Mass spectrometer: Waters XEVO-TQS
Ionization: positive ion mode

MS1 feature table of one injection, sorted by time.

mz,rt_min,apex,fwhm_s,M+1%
160.409,2.82,3.5e6,21,-
172.762,2.82,3.1e6,7,-
134.615,2.82,2.7e6,9,-
162.329,2.84,3.7e6,7,-
145.112,2.84,3.1e6,9,-
87.827,2.86,3.5e6,43,-
300.452,2.86,3.5e6,36,-
123.926,2.86,3.4e6,27,-
199.068,2.86,3.4e6,21,-
282.723,2.86,3.4e6,5,-
123.734,2.86,3.2e6,6,-
113.045,2.86,3.1e6,7,-
198.812,2.87,3.9e6,28,-
190.811,2.87,3.8e6,7,-
165.273,2.87,3.5e6,5,-
141.399,2.87,3.3e6,25,-
87.891,2.87,3.2e6,22,-
149.912,2.87,2.8e6,5,-
117.781,2.89,3.4e6,4,-
101.780,2.89,3.4e6,15,-
194.204,2.91,3.6e6,19,-
103.764,2.91,3.5e6,7,-
129.814,2.91,3.3e6,8,-
99.796,2.92,2.9e6,7,-
190.939,2.94,4.0e6,24,-
142.615,2.94,3.8e6,24,-
88.019,2.94,3.6e6,44,-
149.592,2.94,3.3e6,7,-
218.717,2.94,3.1e6,14,-
142.231,2.94,2.9e6,9,-
193.691,2.96,4.0e6,8,-
142.999,2.96,3.9e6,20,-
164.313,2.96,3.6e6,9,-
124.054,2.96,3.0e6,9,-
128.150,2.96,3.0e6,15,-
147.608,2.97,3.7e6,9,-
97.684,2.97,3.2e6,15,-
130.070,2.97,3.0e6,9,-
117.653,2.99,3.3e6,9,-
218.974,3.01,4.0e6,15,-
131.927,3.01,3.8e6,8,-
95.380,3.01,3.7e6,23,-
198.748,3.01,3.4e6,27,-
178.010,3.01,3.2e6,12,-
190.619,3.01,3.1e6,22,-
193.628,3.01,2.9e6,12,-
180.378,3.02,3.2e6,5,-
118.229,3.02,3.0e6,7,-
116.117,3.02,2.9e6,11,-
191.195,3.04,3.2e6,13,-
165.273,3.04,3.0e6,10,-
99.284,3.06,3.5e6,8,-
199.004,3.06,3.4e6,19,-
219.038,3.06,3.2e6,13,-
191.067,3.06,3.2e6,9,-
118.870,3.06,2.7e6,13,-
102.164,3.07,3.6e6,10,-
98.132,3.07,3.4e6,44,-
60.497,3.07,2.8e6,8,-
301.156,3.07,2.7e6,7,-
103.956,3.07,2.6e6,10,-
159.257,3.09,4.0e6,30,-
218.846,3.09,3.9e6,54,-
144.984,3.09,2.8e6,7,-
130.070,3.11,3.0e6,10,-
218.717,3.12,3.3e6,8,-
132.055,3.12,3.2e6,12,-
127.638,3.12,3.1e6,12,-
143.639,3.12,2.8e6,16,-
128.150,3.12,2.7e6,7,-
198.620,3.12,2.6e6,10,-
127.766,3.14,3.7e6,17,-
140.631,3.14,2.9e6,13,-
117.589,3.14,2.8e6,18,-
129.942,3.14,2.8e6,4,-
134.807,3.16,3.8e6,11,-
118.806,3.17,3.2e6,5,-
98.004,3.19,4.0e6,41,-
123.670,3.19,3.9e6,19,-
87.891,3.19,3.7e6,19,-
143.127,3.19,3.0e6,8,-
199.132,3.21,3.7e6,14,-
198.876,3.21,3.7e6,38,-
124.054,3.21,3.7e6,6,-
131.799,3.21,3.6e6,11,-
193.564,3.21,3.2e6,25,-
149.912,3.21,2.9e6,9,-
147.992,3.21,2.9e6,12,-
119.190,3.22,4.0e6,6,-
193.755,3.22,3.7e6,31,-
118.742,3.22,3.6e6,28,-
193.371,3.22,2.9e6,13,-
118.934,3.24,4.0e6,12,-
218.782,3.24,3.9e6,31,-
142.615,3.24,3.7e6,12,-
141.015,3.24,3.4e6,11,-
96.340,3.24,3.2e6,6,-
282.851,3.24,3.1e6,10,-
99.924,3.24,3.0e6,10,-
88.211,3.24,3.0e6,7,-
